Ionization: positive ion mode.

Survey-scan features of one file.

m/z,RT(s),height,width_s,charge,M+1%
128.956,222,4.0e1,4,-,-
743.204,224,3.3e1,3,-,-
110.019,224,1.1e1,11,-,-
186.957,226,2.6e1,10,-,-
112.015,227,1.2e1,11,-,-
141.962,227,3.4e1,12,-,-
111.989,227,1.4e1,5,-,-
452.175,228,2.3e1,3,-,-
681.075,228,5.3e1,3,1,42
1185.257,228,3.4e1,2,-,-
407.169,228,3.0e1,6,-,-
461.113,229,2.1e1,2,-,-
652.082,229,1.6e1,4,-,-
547.578,229,1.2e1,3,-,-
1795.349,229,4.6e1,2,-,-
1217.212,229,3.7e1,3,-,-
675.091,229,3.0e1,3,-,-
924.138,229,1.7e1,3,2,118
288.024,229,1.3e1,4,-,-
925.632,229,1.1e1,3,-,-
615.130,230,1.7e1,3,-,-
339.046,230,1.6e1,3,-,-
169.977,231,1.3e1,6,-,-
410.181,232,1.6e1,5,-,-
680.087,232,1.3e1,3,-,-
1215.213,232,1.3e1,2,-,-
115.966,233,1.2e1,6,-,-
186.961,233,2.7e1,4,-,-
548.150,234,1.2e1,4,-,-
177.056,235,1.5e1,3,-,-
385.128,236,4.3e1,2,-,-
411.196,236,3.8e1,3,-,-
112.015,236,1.2e1,6,-,-
627.154,237,4.5e1,3,-,-
545.030,237,3.3e1,4,-,-
1831.447,237,2.6e1,2,-,-
333.032,237,1.9e1,4,-,-
663.080,237,2.4e1,3,-,-
754.076,237,1.4e1,4,-,-
640.269,238,2.0e1,4,2,50
110.017,238,1.1e1,7,-,-
186.958,239,2.8e1,8,-,-
787.199,239,2.8e1,3,-,-
141.963,240,3.5e1,8,-,-
112.019,241,1.4e1,3,-,-
145.940,241,1.2e1,4,-,-
595.164,242,4.2e1,2,-,-
338.066,242,1.9e1,5,-,-
653.308,243,4.2e1,2,-,-
411.196,243,2.0e1,3,-,-
653.800,243,2.5e1,4,-,-
432.281,243,2.5e1,2,-,-
388.044,243,1.7e1,2,-,-
416.247,243,1.2e1,4,-,-
310.035,244,2.1e1,3,-,-
665.073,245,5.7e1,3,-,-
330.555,245,3.0e1,3,-,-
667.086,245,2.4e1,3,-,-
618.573,245,2.0e1,3,-,-
1718.439,245,1.4e1,2,-,-
503.187,246,1.2e1,2,-,-
433.122,246,1.4e1,2,-,-
787.236,247,5.0e1,3,-,-
1294.190,247,4.1e1,3,-,-
438.982,247,1.9e1,5,-,-
361.057,248,4.2e1,5,-,-
293.065,248,3.7e1,2,-,-
481.982,248,2.6e1,4,-,-
471.088,248,5.8e1,4,-,-
432.098,248,1.7e1,3,-,-
481.096,249,2.5e1,4,-,-
447.094,249,2.7e1,3,-,-
774.206,250,1.9e1,3,-,-
111.980,250,1.6e1,2,-,-
171.989,250,1.1e1,4,-,-
618.067,251,3.1e1,3,-,-
610.266,251,3.2e1,9,-,-
664.068,252,1.7e1,4,-,-
159.103,253,1.7e1,6,-,-
199.060,253,1.7e1,4,-,-
186.960,254,2.9e1,11,-,-
130.968,254,5.0e1,24,-,-
330.239,254,2.0e1,2,-,-
112.016,255,1.3e1,12,-,-
154.992,255,1.2e1,4,-,-
493.139,255,3.6e1,3,-,-
110.018,255,1.3e1,9,-,-
141.960,256,3.5e1,4,-,-
159.968,256,1.2e1,11,-,-
111.019,257,3.5e1,37,-,-
111.986,257,1.1e1,4,-,-
449.104,258,3.2e1,4,-,-
1244.243,258,5.5e1,2,-,-
633.116,258,2.8e1,3,-,-
594.157,258,2.4e1,3,-,-
694.086,258,1.4e1,3,-,-
601.113,259,1.4e1,4,-,-
595.899,259,2.1e1,4,-,-
325.041,259,1.4e1,3,-,-
636.238,259,1.1e1,3,-,-
